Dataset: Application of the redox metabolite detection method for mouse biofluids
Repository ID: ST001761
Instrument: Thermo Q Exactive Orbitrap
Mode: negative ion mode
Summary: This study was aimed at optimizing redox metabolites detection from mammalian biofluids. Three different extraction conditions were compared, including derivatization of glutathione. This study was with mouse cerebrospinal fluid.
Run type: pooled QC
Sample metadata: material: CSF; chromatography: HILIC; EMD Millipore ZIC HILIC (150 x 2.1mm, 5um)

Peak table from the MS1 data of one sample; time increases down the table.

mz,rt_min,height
206.047,6.68,1.6e4
151.040,6.70,1.8e5
163.062,6.70,1.4e5
169.087,6.70,4.5e4
134.047,6.70,3.7e4
183.103,6.70,3.6e4
243.062,6.70,3.1e4
157.051,6.70,2.9e4
183.139,6.70,2.1e4
364.991,6.73,1.3e5
91.040,6.73,4.0e4
242.028,6.73,3.3e4
295.885,6.73,3.2e4
163.077,6.73,2.6e4
153.092,6.73,2.4e4
144.030,6.73,1.9e4
228.993,6.73,1.7e4
167.108,6.73,1.7e4
93.019,6.75,5.1e4
333.019,6.75,3.6e4
151.026,6.75,2.3e4
86.025,6.75,2.1e4
75.045,6.75,1.7e4
309.280,6.75,1.7e4
224.028,6.75,1.7e4
372.067,6.77,1.7e4
96.977,6.78,1.1e5
426.937,6.78,5.3e4
192.023,6.78,4.4e4
416.947,6.78,3.8e4
223.134,6.78,3.8e4
182.010,6.78,2.6e4
94.977,6.78,2.4e4
207.012,6.78,2.0e4
121.066,6.78,1.7e4
221.118,6.78,1.7e4
188.093,6.78,1.6e4
102.064,6.78,1.6e4
220.936,6.80,4.1e4
282.911,6.80,2.1e4
319.899,6.80,2.0e4
143.035,6.80,2.0e4
236.174,6.80,1.7e4
221.155,6.80,1.5e4
244.906,6.83,4.2e4
280.903,6.83,3.1e4
126.020,6.83,1.9e4
173.046,6.83,1.8e4
108.022,6.83,1.7e4
250.948,6.83,1.7e4
204.913,6.85,7.2e4
257.925,6.85,2.3e4
123.056,6.85,2.2e4
151.051,6.85,1.7e4
174.955,6.85,1.7e4
213.150,6.85,1.6e4
360.888,6.87,2.8e4
167.038,6.88,2.9e4
72.970,6.88,1.8e4
466.988,6.88,1.6e4
119.035,6.88,1.6e4
364.991,6.90,1.4e5
257.981,6.90,9.2e4
306.985,6.90,9.1e4
335.017,6.90,2.1e4
173.118,6.90,2.4e4
236.105,6.90,1.6e4
78.967,6.90,1.6e4
165.092,6.90,1.5e4
268.236,6.90,1.5e4
139.077,6.93,2.0e4
294.135,6.93,1.7e4
163.040,6.93,1.6e4
96.977,6.95,1.2e5
187.098,6.95,4.0e4
134.047,6.95,2.6e4
96.970,6.95,2.2e4
207.139,6.95,2.1e4
114.020,6.95,2.0e4
167.058,6.95,1.7e4
297.917,6.95,1.6e4
257.981,6.98,1.4e5
306.985,6.98,1.2e5
126.092,6.98,2.2e4
143.035,6.98,1.8e4
151.051,6.98,1.7e4
259.977,6.98,1.7e4
350.870,6.98,1.6e4
105.019,7.00,1.4e5
297.883,7.00,2.3e4
128.997,7.00,1.9e4
197.082,7.00,1.7e4
358.881,7.00,1.7e4
283.256,7.00,1.7e4
228.932,7.03,1.7e5
169.087,7.03,3.7e4
178.096,7.03,3.6e4
122.086,7.03,2.8e4
116.072,7.03,2.5e4
121.041,7.03,1.8e4
221.118,7.03,1.6e4
426.860,7.03,1.6e4
122.968,7.05,1.2e5
162.960,7.05,1.0e5
220.936,7.05,4.1e4
260.929,7.05,2.4e4
197.958,7.05,1.9e4
125.024,7.05,1.8e4
426.938,7.08,8.9e4
138.986,7.08,8.3e4
416.947,7.08,7.0e4
229.987,7.08,6.2e4
320.896,7.08,5.2e4
335.017,7.08,5.1e4
169.135,7.08,2.0e4
221.082,7.08,1.6e4
122.991,7.10,1.8e4
94.038,7.10,1.7e4
146.966,7.10,1.7e4
130.931,7.10,1.7e4
268.924,7.10,1.7e4
294.904,7.13,6.3e4
310.878,7.13,2.7e4
223.134,7.13,2.5e4
199.134,7.13,2.3e4
112.040,7.13,1.8e4
294.135,7.13,1.8e4
312.011,7.13,1.5e4
136.040,7.15,4.2e4
74.994,7.15,2.5e4
166.957,7.15,1.8e4
130.095,7.15,1.7e4
163.025,7.15,1.7e4
121.066,7.15,1.6e4
86.025,7.15,1.6e4
291.160,7.15,1.5e4
206.950,7.18,1.1e5
312.914,7.18,3.6e4
262.907,7.18,3.2e4
213.150,7.18,2.1e4
168.013,7.18,1.8e4
186.115,7.18,1.7e4
259.921,7.18,1.6e4
152.044,7.18,1.6e4
166.015,7.18,1.5e4
257.981,7.20,1.1e5
306.985,7.20,8.8e4
364.991,7.20,1.4e5
334.896,7.20,4.8e4
213.143,7.20,2.3e4
426.938,7.20,1.8e4
140.966,7.20,1.7e4
276.932,7.23,4.2e4
246.930,7.23,2.5e4
125.097,7.23,2.2e4
153.092,7.23,2.2e4
94.030,7.23,2.1e4
197.155,7.23,1.8e4
138.942,7.25,3.2e4
169.087,7.25,3.2e4
315.058,7.25,1.6e4
239.129,7.25,1.6e4
251.165,7.25,1.5e4
156.943,7.28,7.7e4
298.914,7.28,5.9e4
172.143,7.28,4.6e4
400.869,7.28,3.3e4
133.066,7.28,3.0e4
236.174,7.28,1.8e4
113.036,7.28,1.6e4
170.082,7.28,1.5e4
140.978,7.30,1.0e5
364.991,7.30,9.1e4
206.031,7.30,8.7e4
306.985,7.30,4.6e4
208.993,7.30,2.4e4
130.023,7.30,2.2e4
94.984,7.30,2.1e4
166.066,7.30,1.9e4
72.993,7.30,1.7e4
282.911,7.30,1.7e4
84.991,7.30,1.6e4
380.863,7.30,1.5e4
222.915,7.33,6.7e4
171.066,7.33,4.7e4
149.010,7.33,4.3e4
139.076,7.33,1.9e4
128.997,7.33,1.7e4
225.025,7.33,1.7e4
197.958,7.33,1.6e4
197.097,7.33,1.5e4
134.047,7.35,3.2e4
141.056,7.35,2.3e4
123.009,7.35,1.9e4
225.150,7.35,1.5e4
299.913,7.35,1.5e4
96.977,7.38,1.1e5
180.958,7.38,3.1e4
134.973,7.38,2.9e4
89.043,7.38,1.8e4
